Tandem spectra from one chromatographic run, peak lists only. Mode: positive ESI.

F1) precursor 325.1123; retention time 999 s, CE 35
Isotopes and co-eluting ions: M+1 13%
162.956   27
268.173   95
269.212   100
270.947   5
288.830   16

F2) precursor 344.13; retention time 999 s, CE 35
162.918   7
325.821   100
326.729   6

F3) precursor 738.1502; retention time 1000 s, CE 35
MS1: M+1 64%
453.981   5
456.174   100
619.051   13
679.102   8
720.151   21

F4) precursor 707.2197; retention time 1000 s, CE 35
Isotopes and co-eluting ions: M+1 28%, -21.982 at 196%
349.115   5
365.161   14
366.226   11
367.064   18
444.777   5
451.012   4
492.999   24
511.076   34
528.913   27
597.115   5
631.387   6
649.311   9
673.287   25
691.117   100

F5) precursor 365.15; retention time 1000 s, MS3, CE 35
203.225   12
287.162   10
305.210   39
306.178   18
335.123   14
347.182   100
348.211   7

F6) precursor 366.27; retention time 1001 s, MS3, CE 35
305.354   100

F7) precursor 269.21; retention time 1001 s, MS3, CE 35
212.025   29
213.087   100

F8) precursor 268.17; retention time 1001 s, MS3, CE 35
212.126   100
252.209   10

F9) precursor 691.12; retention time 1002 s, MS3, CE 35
228.990   4
283.061   18
331.011   5
349.162   24
367.041   45
384.962   12
445.176   27
493.083   24
510.971   100
511.593   20
528.463   26
529.080   8
637.211   21
673.155   84

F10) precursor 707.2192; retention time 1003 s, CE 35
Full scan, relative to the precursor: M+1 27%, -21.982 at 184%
365.206   100
366.201   96

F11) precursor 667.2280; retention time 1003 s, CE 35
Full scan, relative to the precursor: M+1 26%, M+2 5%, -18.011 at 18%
279.118   7
324.880   33
487.069   100
569.206   11
648.027   32
648.962   94

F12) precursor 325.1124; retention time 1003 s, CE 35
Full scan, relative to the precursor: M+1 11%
211.966   5
268.143   100
269.220   46
288.929   4

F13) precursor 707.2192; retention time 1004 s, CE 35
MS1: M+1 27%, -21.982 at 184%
349.079   4
365.239   30
366.318   26
367.224   29
433.000   4
463.036   5
492.950   19
511.036   38
529.041   50
546.899   4
631.165   6
649.143   19
673.072   52
691.079   100

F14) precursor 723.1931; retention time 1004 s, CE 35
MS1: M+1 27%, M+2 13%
514.693   20
533.245   59
553.963   95
601.354   100
626.963   33
638.203   82

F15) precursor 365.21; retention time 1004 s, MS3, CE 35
203.043   5
203.997   9
245.217   11
305.223   80
306.137   20
347.253   100
348.236   21

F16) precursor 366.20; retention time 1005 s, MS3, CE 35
204.150   11
226.036   11
306.191   54
348.241   100

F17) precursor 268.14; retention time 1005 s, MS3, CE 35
184.348   7
212.063   100
252.313   11

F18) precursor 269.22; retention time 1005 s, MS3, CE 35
212.063   32
213.138   100
253.188   15

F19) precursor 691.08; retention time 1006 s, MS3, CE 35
312.640   13
331.460   8
349.188   32
385.182   16
433.245   13
450.867   22
463.195   11
475.333   18
492.389   7
493.017   48
510.993   61
529.175   43
624.881   21
673.313   100

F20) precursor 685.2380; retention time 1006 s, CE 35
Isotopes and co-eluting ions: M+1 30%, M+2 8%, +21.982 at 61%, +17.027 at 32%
324.910   12
342.935   100
430.241   13
494.199   13
504.744   12
667.116   90

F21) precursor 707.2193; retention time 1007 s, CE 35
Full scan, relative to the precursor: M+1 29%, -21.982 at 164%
365.156   100

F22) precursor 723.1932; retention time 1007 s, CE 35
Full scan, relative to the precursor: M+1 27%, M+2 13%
381.208   100
532.820   7
588.093   8
627.207   6
707.576   6

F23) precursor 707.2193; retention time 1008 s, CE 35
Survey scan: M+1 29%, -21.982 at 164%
365.148   100
366.244   96

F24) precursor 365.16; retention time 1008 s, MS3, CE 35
185.027   5
203.029   16
245.001   7
305.112   100
347.188   91

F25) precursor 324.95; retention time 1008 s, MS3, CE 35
163.050   39
307.092   100

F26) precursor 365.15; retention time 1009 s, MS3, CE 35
202.957   10
204.163   5
305.316   100
306.327   56
318.632   30
335.389   25
347.330   100
348.302   95

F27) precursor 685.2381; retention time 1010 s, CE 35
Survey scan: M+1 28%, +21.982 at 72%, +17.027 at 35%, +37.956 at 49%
289.053   16
324.978   77
341.881   5
342.838   80
486.468   89
487.319   18
504.195   7
649.191   29
666.281   33
666.893   100

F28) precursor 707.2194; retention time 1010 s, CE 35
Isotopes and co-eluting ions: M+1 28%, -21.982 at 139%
365.241   100

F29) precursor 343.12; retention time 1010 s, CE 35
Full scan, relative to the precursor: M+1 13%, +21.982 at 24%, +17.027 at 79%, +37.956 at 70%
162.881   11
180.900   5
324.902   100

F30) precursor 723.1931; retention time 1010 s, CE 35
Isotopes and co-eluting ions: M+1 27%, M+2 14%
381.235   100

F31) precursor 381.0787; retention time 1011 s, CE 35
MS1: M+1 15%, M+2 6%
173.226   46
213.201   55
320.898   100
344.140   16
363.278   98

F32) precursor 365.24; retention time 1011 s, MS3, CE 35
203.098   14
244.962   7
305.186   98
347.238   100

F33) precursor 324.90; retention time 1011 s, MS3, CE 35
163.123   48
306.467   100

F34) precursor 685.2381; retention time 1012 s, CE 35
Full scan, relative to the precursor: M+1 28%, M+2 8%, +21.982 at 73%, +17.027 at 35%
342.981   95
355.127   6
429.915   9
486.730   8
504.922   44
666.962   100

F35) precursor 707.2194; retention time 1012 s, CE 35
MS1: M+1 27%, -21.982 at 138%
365.228   100

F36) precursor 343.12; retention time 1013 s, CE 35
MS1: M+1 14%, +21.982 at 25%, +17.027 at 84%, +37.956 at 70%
162.816   13
306.688   4
324.389   8
325.037   100

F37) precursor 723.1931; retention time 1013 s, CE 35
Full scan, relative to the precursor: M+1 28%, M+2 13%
381.246   100
622.714   11

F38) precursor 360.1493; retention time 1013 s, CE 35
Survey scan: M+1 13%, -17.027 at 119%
324.895   9
342.285   4
343.003   100

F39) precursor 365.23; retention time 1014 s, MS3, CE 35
203.035   26
245.191   6
305.132   100
347.119   100

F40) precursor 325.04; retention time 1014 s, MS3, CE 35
127.202   100
162.588   76
289.219   40

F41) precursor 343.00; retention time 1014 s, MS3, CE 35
296.178   7
324.864   100

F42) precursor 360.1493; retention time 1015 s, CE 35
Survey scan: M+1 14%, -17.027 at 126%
324.880   8
342.385   11
343.037   100

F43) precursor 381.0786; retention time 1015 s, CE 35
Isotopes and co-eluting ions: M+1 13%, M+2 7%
218.039   100

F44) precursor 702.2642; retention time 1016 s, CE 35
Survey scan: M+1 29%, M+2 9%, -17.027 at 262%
629.711   100

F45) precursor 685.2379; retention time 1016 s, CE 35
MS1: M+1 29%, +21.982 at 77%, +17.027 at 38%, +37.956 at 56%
325.811   17
343.013   59
430.923   34
469.544   27
472.366   32
505.760   65
650.258   51
667.200   100

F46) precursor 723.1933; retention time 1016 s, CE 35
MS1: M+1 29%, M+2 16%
324.825   58
381.854   38
475.883   90
535.289   27
562.333   100
644.534   22

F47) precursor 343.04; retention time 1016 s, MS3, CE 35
163.059   18
179.901   15
325.007   100

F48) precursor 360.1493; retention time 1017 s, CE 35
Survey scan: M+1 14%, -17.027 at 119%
325.053   13
342.378   8
343.016   100

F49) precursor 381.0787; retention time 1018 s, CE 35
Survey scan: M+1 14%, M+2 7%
279.025   25
321.002   100
337.818   45
362.983   71
378.206   44

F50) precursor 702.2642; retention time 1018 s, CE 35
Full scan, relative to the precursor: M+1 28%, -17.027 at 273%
299.619   100
628.825   45

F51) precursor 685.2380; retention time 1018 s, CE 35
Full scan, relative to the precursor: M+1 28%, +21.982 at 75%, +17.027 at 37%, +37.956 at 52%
344.130   40
401.258   27
431.267   13
488.050   100
494.320   17
505.926   65
562.469   28
614.027   14
616.510   31
630.882   19
649.944   69
668.194   100

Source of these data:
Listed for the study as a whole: food metagenome, blank sample
Acquired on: LTQ-FT (Thermo Fisher Scientific)
This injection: food: Liquid milk; organism: food metagenome
Title: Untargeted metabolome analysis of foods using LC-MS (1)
